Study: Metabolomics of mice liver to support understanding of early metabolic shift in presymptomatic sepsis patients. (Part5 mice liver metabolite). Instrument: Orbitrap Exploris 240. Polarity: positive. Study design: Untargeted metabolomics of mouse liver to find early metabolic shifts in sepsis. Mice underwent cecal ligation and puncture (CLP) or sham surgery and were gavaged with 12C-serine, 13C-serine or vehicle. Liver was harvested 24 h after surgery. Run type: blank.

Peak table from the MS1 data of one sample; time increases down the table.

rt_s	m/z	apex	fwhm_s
410	203.053	3.9e4	42
410	75.100	3.3e4	38
410	145.967	2.8e4	3
411	153.091	2.9e5	7
411	152.107	2.3e5	3
411	125.096	2.3e5	19
411	202.144	2.1e5	3
411	135.080	1.7e5	3
411	142.123	1.4e5	3
411	203.128	1.0e5	3
411	231.123	9.4e4	3
411	124.112	9.2e4	3
411	182.118	8.5e4	4
411	139.075	8.3e4	51
411	97.101	7.8e4	9
411	173.078	5.8e4	21
411	98.096	3.4e4	38
411	251.185	3.4e4	17
411	257.137	2.6e4	3
411	232.154	3.0e5	3
411	211.133	2.2e5	31
411	214.144	2.1e5	3
411	154.123	1.4e5	5
411	635.168	1.4e5	3
411	793.959	1.3e5	3
411	446.296	1.0e5	2
411	254.137	6.3e4	4
411	95.049	4.2e4	46
412	187.133	1.4e5	5
412	210.089	1.1e5	4
412	793.709	1.1e5	3
412	795.317	1.0e5	3
412	242.115	9.8e4	4
412	795.065	9.4e4	3
412	794.939	8.7e4	3
412	111.044	5.9e4	13
412	209.154	5.1e4	5
412	229.106	5.1e4	6
412	83.049	4.3e4	12
412	133.959	4.3e4	53
413	326.709	4.2e5	3
413	109.101	4.0e5	7
413	335.223	2.1e5	3
413	548.328	1.7e5	4
413	318.196	1.5e5	3
413	444.244	1.3e5	3
413	287.148	1.0e5	20
413	255.121	8.5e4	5
413	67.054	6.8e4	6
413	119.086	6.8e4	18
413	878.989	6.1e4	3
413	288.922	6.0e4	26
413	366.865	5.1e4	29
413	152.071	4.7e4	171
413	781.323	2.3e5	3
413	781.100	2.0e5	3
413	781.211	2.0e5	3
413	372.259	1.8e5	4
413	703.191	1.7e5	3
413	878.862	1.5e5	3
413	703.292	1.3e5	3
413	258.134	1.3e5	3
413	781.545	1.3e5	6
414	283.105	2.7e5	3
414	112.112	1.6e5	3
414	709.051	1.5e5	3
414	163.075	4.1e4	20
415	140.107	4.1e5	3
415	84.960	1.9e5	106
415	237.170	1.3e5	9
415	386.238	1.2e5	3
415	127.112	9.2e4	5
415	161.096	5.8e4	14
415	80.948	4.5e4	25
415	348.722	4.1e5	3
415	357.236	4.0e5	3
415	173.081	2.1e5	3
415	234.134	1.3e5	3
415	98.079	4.6e4	41
415	150.112	3.8e4	73
416	784.753	2.1e5	3
416	298.877	6.7e4	52
416	70.065	5.7e4	93
416	84.081	4.2e4	39
417	689.711	3.1e5	3
417	298.163	2.5e5	3
417	408.252	1.4e5	2
417	87.044	1.3e5	23
417	759.421	1.2e5	5
417	243.122	6.6e4	25
417	209.078	5.7e4	11
417	370.735	3.5e5	3
417	272.197	2.6e5	3
417	740.464	2.5e5	3
417	201.112	1.5e5	4
417	416.285	1.3e5	4
417	258.170	1.3e5	3
417	216.100	6.4e4	5
417	246.862	4.5e4	89
418	453.344	4.0e5	3
418	115.075	3.5e5	3
418	182.190	3.3e5	3
418	199.095	1.2e5	5
418	936.814	1.2e5	5
418	936.518	9.0e4	3
418	177.112	8.7e4	5
418	780.426	5.8e4	3
418	248.126	5.2e4	3
419	933.288	3.3e5	3
419	933.466	3.1e5	4
419	933.584	2.4e5	3
419	933.702	2.1e5	3
419	430.265	1.7e5	3
419	933.643	1.6e5	5
419	934.818	1.5e5	3
419	213.146	1.1e5	4
419	935.637	1.0e5	3
419	151.075	1.0e5	6
419	260.186	7.3e4	3
419	223.094	6.9e4	28
419	248.900	6.4e4	93
419	198.149	5.4e4	20
419	933.229	2.8e5	3
419	933.170	1.8e5	3
419	933.111	1.4e5	4
419	281.196	1.4e5	7
419	936.581	1.3e5	3
419	934.757	1.2e5	3
419	632.587	9.4e4	3
419	842.781	7.3e4	5
419	134.959	5.0e4	10
420	342.189	2.5e5	3
420	826.936	1.9e5	3
420	936.463	1.4e5	4
420	827.016	1.2e5	5
420	886.871	8.1e4	3
420	886.668	7.7e4	3
420	166.086	6.2e4	11
421	277.128	3.3e5	2
421	252.207	3.2e5	2
421	195.099	3.2e5	3
421	426.213	2.5e5	3
421	299.110	2.4e5	2
421	240.121	1.8e5	3
421	763.402	1.8e5	3
421	901.927	1.2e5	3
421	460.312	7.7e4	3
421	155.070	7.7e4	11
421	936.754	6.7e4	4
421	352.160	5.7e4	3
421	227.212	3.1e5	3
421	294.215	2.9e5	3
421	209.041	1.8e5	2
421	157.086	1.1e5	4
421	175.096	1.1e5	3
421	414.762	1.0e5	3
421	117.070	9.9e4	3
421	197.078	9.0e4	3
421	203.128	5.4e4	6
422	756.449	2.2e5	3
422	116.107	1.6e5	6
422	143.118	1.0e5	3
422	474.291	8.9e4	3
422	193.122	8.0e4	15
422	267.925	5.7e4	24
422	135.080	5.6e4	6
423	212.176	3.6e5	3
423	266.223	2.0e5	3
423	249.170	7.6e4	4
423	231.159	6.7e4	5
423	168.102	5.6e4	5
423	271.153	4.6e4	4
423	141.091	2.2e5	17
423	158.118	2.1e5	4
423	213.110	1.5e5	5
423	271.115	1.0e5	8
423	181.084	9.7e4	4
423	325.222	8.6e4	5
423	159.102	7.2e4	17
423	294.119	6.2e4	3
423	251.126	6.2e4	16
423	228.232	6.0e4	164
423	233.175	4.7e4	5
424	83.085	8.5e4	36
424	221.138	8.1e4	5
424	342.249	7.5e4	6
425	453.344	4.1e5	3
425	769.243	2.2e5	4
425	123.080	1.7e5	19
425	339.228	1.7e5	3
425	308.936	5.8e4	49
425	939.735	5.7e4	3
425	723.394	5.3e4	3
425	113.071	4.7e4	5
425	97.101	4.6e4	5
426	846.065	2.4e5	3
426	769.152	2.3e5	3
426	846.166	2.1e5	3
426	769.335	2.1e5	4
426	845.866	2.0e5	3
